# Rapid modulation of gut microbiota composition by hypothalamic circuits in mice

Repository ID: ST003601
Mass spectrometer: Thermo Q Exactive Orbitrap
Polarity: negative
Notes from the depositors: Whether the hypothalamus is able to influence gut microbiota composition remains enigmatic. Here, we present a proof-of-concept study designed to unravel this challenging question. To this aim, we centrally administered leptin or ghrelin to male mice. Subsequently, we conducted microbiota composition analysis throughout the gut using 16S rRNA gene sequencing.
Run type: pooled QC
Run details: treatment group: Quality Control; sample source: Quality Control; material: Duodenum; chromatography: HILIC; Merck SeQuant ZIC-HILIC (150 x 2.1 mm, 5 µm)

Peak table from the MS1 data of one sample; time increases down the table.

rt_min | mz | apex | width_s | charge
8.68 | 63.9925 | 5.5e4 | 35 | -
8.68 | 139.0161 | 4.8e4 | 23 | -
8.68 | 124.9562 | 4.5e4 | 29 | -
8.68 | 114.0208 | 4.2e4 | 52 | -
8.68 | 129.0318 | 3.2e4 | 46 | -
8.68 | 144.9245 | 2.8e4 | 29 | -
8.73 | 468.2828 | 3.1e5 | 13 | -
8.73 | 96.0099 | 1.0e5 | 155 | -
8.73 | 139.0049 | 6.0e4 | 26 | -
8.73 | 189.0776 | 3.9e4 | 23 | -
8.73 | 115.0161 | 3.3e4 | 29 | -
8.78 | 401.2406 | 5.3e5 | 13 | 1
8.78 | 237.1014 | 5.0e5 | 13 | -
8.78 | 235.0726 | 5.0e5 | 13 | -
8.78 | 211.0020 | 3.7e5 | 23 | -
8.78 | 124.0165 | 3.2e5 | 13 | -
8.78 | 147.0310 | 2.9e5 | 26 | -
8.78 | 169.0516 | 2.5e5 | 81 | -
8.78 | 210.9838 | 1.7e5 | 84 | -
8.78 | 687.5406 | 1.7e5 | 10 | -
8.78 | 354.1261 | 1.6e5 | 13 | -
8.78 | 212.9992 | 1.5e5 | 19 | -
8.78 | 239.0981 | 1.3e5 | 13 | -
8.78 | 226.0128 | 1.1e5 | 16 | -
8.78 | 84.0096 | 8.7e4 | 39 | -
8.78 | 424.2051 | 8.7e4 | 23 | -
8.78 | 198.8090 | 7.0e4 | 29 | -
8.78 | 156.0062 | 6.2e4 | 39 | -
8.78 | 247.0040 | 5.8e4 | 29 | -
8.78 | 398.1525 | 5.1e4 | 13 | -
8.78 | 194.0135 | 5.0e4 | 20 | -
8.78 | 187.0985 | 4.3e4 | 58 | -
8.78 | 205.0361 | 4.2e4 | 16 | -
8.84 | 132.9556 | 3.5e5 | 16 | -
8.84 | 343.1987 | 3.4e5 | 19 | -
8.84 | 379.1754 | 3.1e5 | 10 | -
8.84 | 208.9863 | 2.7e5 | 36 | -
8.84 | 71.0139 | 2.6e5 | 26 | -
8.84 | 245.0070 | 2.3e5 | 26 | -
8.84 | 174.0466 | 2.1e5 | 16 | -
8.84 | 393.1907 | 2.1e5 | 20 | -
8.84 | 173.0821 | 1.6e5 | 19 | -
8.84 | 191.0204 | 1.4e5 | 29 | -
8.84 | 413.2402 | 1.4e5 | 20 | -
8.84 | 443.2508 | 1.3e5 | 13 | -
8.84 | 96.9705 | 1.2e5 | 23 | -
8.84 | 177.9139 | 1.1e5 | 62 | -
8.84 | 242.0783 | 9.9e4 | 13 | -
8.84 | 185.0229 | 9.7e4 | 45 | -
8.84 | 228.0104 | 7.7e4 | 26 | -
8.84 | 118.0523 | 4.6e4 | 49 | -
8.84 | 160.8978 | 4.0e4 | 23 | -
8.84 | 172.0989 | 3.0e4 | 59 | -
8.89 | 358.1985 | 3.8e5 | 23 | 1
8.89 | 68.9952 | 3.4e5 | 23 | -
8.89 | 233.0967 | 2.8e5 | 10 | -
8.89 | 223.9004 | 2.7e5 | 16 | -
8.89 | 92.9287 | 1.9e5 | 13 | -
8.89 | 160.8363 | 1.8e5 | 20 | -
8.89 | 90.9986 | 1.6e5 | 42 | -
8.89 | 429.2360 | 1.6e5 | 13 | -
8.89 | 162.8473 | 1.5e5 | 23 | -
8.89 | 176.0437 | 1.3e5 | 16 | -
8.89 | 160.8375 | 1.2e5 | 23 | -
8.89 | 72.9932 | 1.0e5 | 78 | -
8.89 | 425.1631 | 7.8e4 | 20 | -
8.89 | 298.1770 | 6.2e4 | 36 | -
8.89 | 328.1878 | 6.2e4 | 49 | -
8.95 | 180.0346 | 1.9e5 | 20 | -
8.95 | 134.8959 | 1.9e5 | 26 | -
8.95 | 209.9348 | 1.6e5 | 20 | -
8.95 | 153.8697 | 1.4e5 | 26 | -
8.95 | 174.8404 | 1.2e5 | 13 | -
8.95 | 317.0645 | 1.1e5 | 16 | -
8.95 | 155.8668 | 8.4e4 | 23 | -
8.95 | 304.1335 | 5.9e4 | 16 | -
8.95 | 225.0075 | 5.8e4 | 26 | -
8.95 | 395.1884 | 5.5e4 | 29 | -
8.95 | 94.0053 | 4.8e4 | 16 | -
8.95 | 202.9526 | 4.2e4 | 23 | -
9.00 | 197.9739 | 4.8e5 | 10 | -
9.00 | 144.9710 | 4.0e5 | 10 | -
9.00 | 514.2837 | 3.3e5 | 42 | 1
9.00 | 415.2200 | 3.2e5 | 13 | -
9.00 | 125.9476 | 2.9e5 | 13 | -
9.00 | 74.9403 | 2.8e5 | 13 | -
9.00 | 200.9555 | 1.5e5 | 16 | -
9.00 | 91.9673 | 1.2e5 | 13 | -
9.00 | 205.8402 | 1.1e5 | 20 | -
9.00 | 207.8373 | 7.6e4 | 36 | -
9.06 | 344.1830 | 3.8e5 | 20 | -
9.06 | 566.3472 | 3.6e5 | 13 | 1
9.06 | 201.8027 | 2.3e5 | 29 | -
9.06 | 193.8162 | 1.1e5 | 32 | -
9.06 | 192.0343 | 9.7e4 | 39 | -
9.06 | 473.2614 | 5.2e4 | 20 | -
9.11 | 272.1611 | 3.1e5 | 19 | -
9.11 | 308.1380 | 3.0e5 | 16 | -
9.11 | 288.9751 | 2.8e5 | 32 | -
9.11 | 310.1350 | 1.0e5 | 13 | -
9.11 | 472.2771 | 4.7e4 | 23 | -
9.11 | 411.1468 | 4.1e4 | 20 | -
9.17 | 181.0726 | 5.6e5 | 13 | -
9.17 | 80.9656 | 5.1e5 | 10 | -
9.17 | 91.0002 | 4.3e5 | 23 | -
9.17 | 348.1600 | 4.3e5 | 10 | -
9.17 | 384.1364 | 3.8e5 | 16 | -
9.17 | 227.0777 | 3.4e5 | 16 | -
9.17 | 431.2511 | 2.5e5 | 13 | -
9.17 | 144.9929 | 1.3e5 | 106 | -
9.17 | 458.2616 | 1.2e5 | 32 | -
9.17 | 494.2382 | 1.0e5 | 19 | -
9.17 | 114.0208 | 6.4e4 | 100 | -
9.17 | 381.2147 | 5.4e4 | 13 | -
9.22 | 287.0075 | 4.6e5 | 16 | -
9.22 | 83.0256 | 2.4e5 | 109 | -
9.22 | 309.1124 | 1.9e5 | 13 | -
9.22 | 88.9886 | 1.2e5 | 74 | -
9.22 | 407.2069 | 6.2e4 | 16 | -
9.27 | 293.0486 | 3.4e5 | 10 | -
9.27 | 329.1830 | 1.3e5 | 16 | -
9.27 | 500.2719 | 1.3e5 | 23 | -
9.27 | 91.9907 | 1.0e5 | 68 | -
9.27 | 205.0359 | 6.7e4 | 26 | -
9.27 | 284.1613 | 6.3e4 | 23 | -
9.27 | 369.2146 | 5.6e4 | 13 | -
9.27 | 92.0351 | 5.1e4 | 103 | -
9.27 | 168.8371 | 4.8e4 | 36 | -
9.27 | 121.9452 | 4.4e4 | 19 | -
9.27 | 102.0205 | 3.6e4 | 29 | -
9.33 | 215.0421 | 3.4e5 | 16 | -
9.33 | 138.9719 | 2.8e5 | 23 | -
9.33 | 317.0645 | 2.5e5 | 16 | -
9.33 | 90.9821 | 1.6e5 | 16 | -
9.33 | 160.8501 | 1.5e5 | 26 | -
9.33 | 102.9578 | 1.3e5 | 45 | -
9.33 | 285.0823 | 1.1e5 | 13 | -
9.33 | 327.0936 | 1.0e5 | 19 | -
9.33 | 61.9862 | 8.1e4 | 42 | -
9.33 | 166.0155 | 5.2e4 | 155 | -
9.33 | 191.0106 | 4.5e4 | 29 | -
9.33 | 138.0320 | 4.2e4 | 32 | -
9.33 | 183.0552 | 4.0e4 | 62 | -
9.38 | 199.0383 | 5.5e5 | 13 | -
9.38 | 86.0001 | 5.4e5 | 116 | -
9.38 | 352.1645 | 4.1e5 | 13 | -
9.38 | 136.8644 | 3.3e5 | 106 | -
9.38 | 219.8457 | 3.0e5 | 16 | -
9.38 | 256.8219 | 2.7e5 | 13 | -
9.38 | 253.8268 | 2.5e5 | 13 | -
9.38 | 258.8186 | 2.0e5 | 19 | -
9.38 | 162.8330 | 1.9e5 | 26 | -
9.38 | 221.8428 | 1.9e5 | 16 | -
9.38 | 168.9821 | 1.7e5 | 74 | -
9.38 | 261.8128 | 1.5e5 | 19 | -
9.38 | 295.1065 | 8.1e4 | 10 | -
9.38 | 399.2250 | 7.5e4 | 23 | -
9.38 | 172.8688 | 6.5e4 | 36 | -
9.38 | 138.8613 | 6.1e4 | 100 | -
9.38 | 310.9317 | 5.9e4 | 36 | -
9.38 | 248.9583 | 4.1e4 | 39 | -
9.43 | 185.8664 | 5.0e5 | 19 | -
9.43 | 209.0672 | 4.5e5 | 19 | -
9.43 | 302.1720 | 4.0e5 | 19 | -
9.43 | 338.1488 | 3.6e5 | 13 | -
9.43 | 190.9293 | 3.4e5 | 67 | -
9.43 | 141.8690 | 2.9e5 | 23 | -
9.43 | 216.8774 | 2.1e5 | 19 | -
9.43 | 135.9721 | 2.0e5 | 61 | -
9.43 | 143.8661 | 1.8e5 | 19 | -
9.43 | 160.8369 | 1.7e5 | 32 | -
9.43 | 162.8343 | 1.5e5 | 36 | -
9.43 | 255.0722 | 1.2e5 | 16 | -
9.43 | 340.1458 | 1.2e5 | 19 | -
9.43 | 417.2349 | 1.1e5 | 19 | -
9.43 | 245.9472 | 1.0e5 | 100 | -
9.43 | 119.9482 | 9.8e4 | 29 | -
9.43 | 180.9005 | 8.9e4 | 26 | -
9.43 | 170.8342 | 8.9e4 | 23 | -
9.43 | 163.8738 | 7.9e4 | 19 | -
9.43 | 125.8739 | 7.1e4 | 16 | -
9.43 | 303.2328 | 7.0e4 | 135 | -
9.43 | 118.9053 | 6.0e4 | 100 | -
9.43 | 279.2328 | 5.9e4 | 77 | -
9.43 | 158.9920 | 5.0e4 | 29 | -
9.43 | 127.8708 | 4.8e4 | 16 | -
9.43 | 419.1967 | 4.7e4 | 26 | -
9.43 | 165.0315 | 4.3e4 | 123 | -
9.43 | 172.0265 | 4.3e4 | 96 | -
9.43 | 312.9287 | 3.4e4 | 45 | -
9.49 | 289.0693 | 5.3e5 | 16 | -
9.49 | 161.8768 | 4.4e5 | 23 | -
9.49 | 375.1707 | 3.6e5 | 13 | -
9.49 | 409.1858 | 3.6e5 | 13 | -
9.49 | 299.0983 | 3.0e5 | 16 | -
9.49 | 132.9557 | 1.9e5 | 36 | -
9.49 | 291.0664 | 1.9e5 | 16 | -
9.49 | 459.2457 | 1.3e5 | 29 | -
9.49 | 223.0860 | 1.2e5 | 13 | -
9.49 | 444.2461 | 1.0e5 | 32 | -
